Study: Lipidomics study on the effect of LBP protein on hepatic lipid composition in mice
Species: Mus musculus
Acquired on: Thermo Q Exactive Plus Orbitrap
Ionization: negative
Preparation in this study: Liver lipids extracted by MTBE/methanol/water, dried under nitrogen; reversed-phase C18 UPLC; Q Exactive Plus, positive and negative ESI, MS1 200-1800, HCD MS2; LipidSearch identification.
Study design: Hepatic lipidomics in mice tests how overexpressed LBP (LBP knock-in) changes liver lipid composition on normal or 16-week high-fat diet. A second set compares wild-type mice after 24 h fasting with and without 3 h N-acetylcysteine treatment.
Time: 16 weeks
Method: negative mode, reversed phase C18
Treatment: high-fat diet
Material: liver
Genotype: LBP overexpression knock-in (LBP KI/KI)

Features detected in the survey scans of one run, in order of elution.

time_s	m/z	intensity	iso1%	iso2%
551	1068.4872	9.0e4	-	-
551	271.1896	8.4e4	-	-
553	200.8955	2.7e5	-	-
553	819.5448	2.2e5	-	-
553	837.5414	2.1e5	-	-
553	241.1426	7.6e4	-	-
554	916.5344	2.4e5	45	47
554	1016.4737	2.0e5	-	-
554	1590.0582	1.6e5	80	-
554	229.1062	1.1e5	-	-
554	287.2207	1.1e5	-	-
554	880.5909	9.7e4	-	-
554	255.1582	8.4e4	-	-
555	1000.5003	2.7e5	64	-
555	860.5145	2.5e5	-	-
555	377.2701	1.5e5	-	-
555	814.5345	1.1e5	-	-
555	954.5047	8.6e4	-	-
557	1074.5047	2.0e5	-	-
557	820.5468	1.5e5	-	-
557	928.5016	1.4e5	-	-
557	559.4697	1.2e5	-	-
557	239.0905	1.1e5	-	-
557	294.1770	8.7e4	-	-
558	958.5295	2.2e5	-	-
558	1032.5325	2.2e5	-	-
558	824.5404	1.1e5	-	-
558	851.5588	1.0e5	-	-
558	221.1527	8.8e4	-	-
560	207.1428	1.5e5	-	-
560	974.5009	1.1e5	-	-
560	207.3940	7.0e4	-	-
560	329.2312	5.6e4	-	-
560	283.1528	4.8e4	-	-
561	884.4311	2.5e5	-	-
561	836.4701	1.8e5	-	-
561	864.4474	1.8e5	-	-
561	1522.0737	1.7e5	-	-
561	858.4525	1.3e5	-	-
561	920.4701	1.1e5	-	-
561	959.4523	6.6e4	-	-
563	1010.4526	2.6e5	-	-
563	823.4807	2.5e5	50	-
563	1004.4360	1.6e5	68	-
563	836.5769	1.0e5	-	-
563	215.0304	7.8e4	-	-
563	320.8839	7.3e4	-	-
563	272.2290	6.7e4	-	-
564	211.8808	1.0e5	-	-
564	344.1332	9.6e4	-	-
564	362.9385	8.3e4	-	-
564	254.9150	6.5e4	-	-
564	267.1947	6.5e4	-	-
565	978.4365	2.5e5	44	-
565	1036.4683	2.3e5	47	-
565	1030.4518	1.9e5	-	-
565	890.4603	1.6e5	74	-
565	1098.4363	1.3e5	-	-
565	247.8079	1.2e5	-	-
565	958.4479	9.9e4	-	-
567	848.4801	1.5e5	-	-
567	884.4690	1.2e5	-	-
567	770.5288	1.1e5	-	-
567	443.2986	7.4e4	-	-
567	215.9858	6.7e4	-	-
568	1091.5214	2.7e5	-	-
568	1017.5165	2.4e5	-	-
568	841.5171	2.0e5	30	-
568	761.5772	1.8e5	-	-
568	215.0198	1.8e5	-	-
568	266.1494	1.1e5	-	-
568	557.4539	1.0e5	-	-
568	243.1218	8.1e4	-	-
568	849.5415	6.7e4	-	-
568	270.2137	6.0e4	-	-
569	222.1409	1.9e5	-	-
569	988.5456	1.9e5	-	-
569	387.1118	1.4e5	-	-
569	390.8678	1.0e5	-	-
569	692.4478	8.4e4	-	-
569	214.1431	5.6e4	-	-
569	275.1116	4.9e4	-	-
571	974.5014	2.4e5	45	-
571	789.5224	1.7e5	-	-
571	880.5902	1.3e5	-	-
571	313.1999	7.3e4	-	-
571	239.1269	7.1e4	-	-
571	281.1738	6.7e4	-	-
571	243.0602	6.4e4	-	-
571	271.1169	6.1e4	-	-
572	1612.1401	2.4e5	105	-
572	1026.5164	2.2e5	59	-
572	1100.5199	1.9e5	64	-
572	880.5334	1.9e5	-	-
572	210.9477	1.8e5	-	-
572	207.3936	1.8e5	-	-
572	207.1490	1.5e5	-	-
572	810.5633	1.5e5	51	-
572	845.5607	1.5e5	-	-
572	1042.4888	1.5e5	47	-
572	1094.5023	1.4e5	61	-
572	942.5513	1.0e5	-	-
572	981.5286	7.1e4	-	-
572	255.1945	5.4e4	-	-
574	814.4970	2.4e5	-	-
574	772.4614	1.8e5	-	-
574	844.4628	1.2e5	45	-
575	918.4650	1.9e5	58	-
575	912.4486	1.2e5	-	-
575	699.4737	1.2e5	61	-
575	894.5427	6.4e4	-	-
575	205.0237	5.7e4	-	-
575	225.1475	5.1e4	-	-
576	745.4801	1.3e5	-	-
576	846.5609	6.6e4	-	-
576	267.1418	4.5e4	-	-
576	253.1061	4.2e4	-	-
576	213.6469	4.1e4	-	-
578	1058.5479	1.5e5	51	-
578	976.5468	1.1e5	-	-
578	858.5212	9.6e4	69	-
578	844.5581	9.4e4	-	-
578	377.0831	6.4e4	-	-
578	293.2101	3.8e4	-	-
579	798.4776	1.9e5	50	25
579	1494.8209	1.8e5	93	-
579	870.4750	1.6e5	-	-
579	938.4642	1.4e5	-	-
579	886.4491	1.2e5	-	-
579	824.4807	8.6e4	-	-
579	1563.8103	6.6e4	-	-
579	892.4698	5.8e4	-	-
579	866.5867	5.5e4	-	-
579	271.1533	4.2e4	-	-
579	262.1357	4.1e4	-	-
579	960.4576	3.9e4	-	-
580	1012.4677	1.7e5	-	-
580	866.4621	1.2e5	-	-
580	247.8079	1.1e5	-	-
580	280.9362	8.8e4	-	-
580	430.9253	7.7e4	-	-
580	1006.4537	7.6e4	-	-
580	1080.4556	6.6e4	-	-
580	682.4240	6.3e4	-	-
580	332.9195	4.8e4	-	-
582	650.3978	2.3e5	-	-
582	568.4912	2.1e5	-	-
582	254.9150	1.2e5	-	-
582	970.4956	7.3e4	-	-
582	322.9018	7.3e4	-	-
582	903.5109	5.5e4	-	-
582	249.8060	5.2e4	-	-
582	279.8547	4.6e4	-	-
583	326.9010	2.5e5	-	-
583	367.9039	2.0e5	-	-
583	530.8623	1.5e5	-	-
583	276.7972	1.4e5	-	-
583	320.8840	1.2e5	-	-
583	435.8909	1.1e5	-	-
583	558.4617	1.0e5	-	-
583	388.8715	9.0e4	-	-
583	468.8935	7.6e4	-	-
583	262.8779	7.3e4	-	-
583	761.5298	6.8e4	-	-
583	472.8304	6.5e4	-	-
583	926.5089	6.1e4	-	-
583	666.8376	6.0e4	-	-
583	219.8433	4.7e4	-	-
583	371.8984	4.7e4	-	-
583	214.9923	4.6e4	-	-
583	386.8567	3.8e4	-	-
583	640.8370	3.6e4	-	-
583	827.3865	3.5e4	-	-
585	462.8753	1.8e5	-	-
585	211.8808	1.4e5	-	-
585	384.8592	1.1e5	-	-
585	508.8726	8.8e4	-	-
585	288.9345	8.1e4	-	-
585	1479.8695	5.9e4	-	-
585	1224.7580	5.7e4	-	-
585	650.8653	5.7e4	-	-
585	592.8331	5.5e4	-	-
585	439.8857	5.5e4	-	-
585	578.8656	4.4e4	-	-
585	356.9190	4.1e4	-	-
586	446.9028	2.7e5	-	-
586	514.8897	2.3e5	-	-
586	520.9066	2.2e5	-	-
586	748.5242	1.8e5	50	-
586	588.8947	1.4e5	-	-
586	306.9171	1.4e5	-	-
586	226.9640	1.2e5	-	-
586	582.8773	1.2e5	-	-
586	304.9121	1.2e5	-	-
586	799.5450	1.1e5	-	-
586	374.9040	9.0e4	-	-
586	598.8502	9.0e4	-	-
586	440.8858	9.0e4	-	-
586	442.8911	8.2e4	-	-
586	238.9299	8.0e4	-	-
